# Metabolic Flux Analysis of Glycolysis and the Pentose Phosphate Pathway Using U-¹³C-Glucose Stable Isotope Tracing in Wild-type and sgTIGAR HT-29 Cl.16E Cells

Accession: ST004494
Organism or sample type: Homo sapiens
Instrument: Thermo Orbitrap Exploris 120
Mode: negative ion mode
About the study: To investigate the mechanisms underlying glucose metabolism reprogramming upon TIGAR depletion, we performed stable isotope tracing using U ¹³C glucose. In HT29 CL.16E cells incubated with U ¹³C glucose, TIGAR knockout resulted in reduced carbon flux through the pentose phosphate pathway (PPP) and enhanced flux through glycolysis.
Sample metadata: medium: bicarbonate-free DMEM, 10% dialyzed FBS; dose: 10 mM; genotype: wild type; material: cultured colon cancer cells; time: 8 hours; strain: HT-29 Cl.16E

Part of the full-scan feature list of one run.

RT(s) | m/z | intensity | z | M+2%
283 | 107.0454 | 7.8e6 | - | -
283 | 105.0387 | 6.4e6 | 1 | -
283 | 231.0598 | 8.8e6 | - | -
283 | 234.0699 | 6.1e6 | - | -
283 | 232.0632 | 4.6e6 | - | -
283 | 76.0315 | 3.7e6 | - | -
283 | 233.0666 | 2.8e6 | - | -
283 | 104.0353 | 2.3e7 | - | -
284 | 189.0129 | 4.1e6 | - | -
285 | 141.0170 | 1.1e7 | - | -
287 | 319.1357 | 2.8e6 | - | -
287 | 107.0454 | 2.7e6 | - | -
288 | 74.0248 | 3.7e6 | - | -
288 | 201.0712 | 3.3e6 | - | -
288 | 87.0088 | 2.9e6 | 1 | 2
288 | 179.0561 | 1.1e8 | 1 | 1
288 | 239.0773 | 1.3e7 | 1 | 2
288 | 161.0456 | 1.2e7 | 1 | 1
288 | 215.0328 | 5.3e6 | 1 | 32
290 | 141.0170 | 1.0e7 | - | -
294 | 146.9660 | 2.3e6 | - | -
304 | 141.0170 | 6.4e6 | - | -
305 | 146.9660 | 2.3e6 | - | -
307 | 296.0517 | 2.5e6 | - | -
307 | 299.0262 | 7.2e6 | 1 | -
307 | 214.0485 | 1.0e8 | 1 | 1
307 | 451.0864 | 6.5e6 | 1 | 3
307 | 140.0118 | 2.6e6 | - | -
308 | 759.2440 | 2.7e6 | 1 | 8
311 | 146.9660 | 2.3e6 | - | -
312 | 141.0170 | 5.6e6 | - | -
315 | 306.0765 | 2.2e8 | 1 | 4
315 | 308.0830 | 7.5e7 | 1 | 29
315 | 272.0888 | 1.2e7 | 1 | -
315 | 311.0933 | 9.0e6 | 1 | 12
315 | 328.0585 | 7.1e6 | 1 | 5
315 | 288.0660 | 6.0e6 | 1 | 4
315 | 274.0956 | 4.0e6 | 1 | -
315 | 635.1422 | 3.9e6 | 1 | -
315 | 254.0783 | 3.5e6 | 1 | -
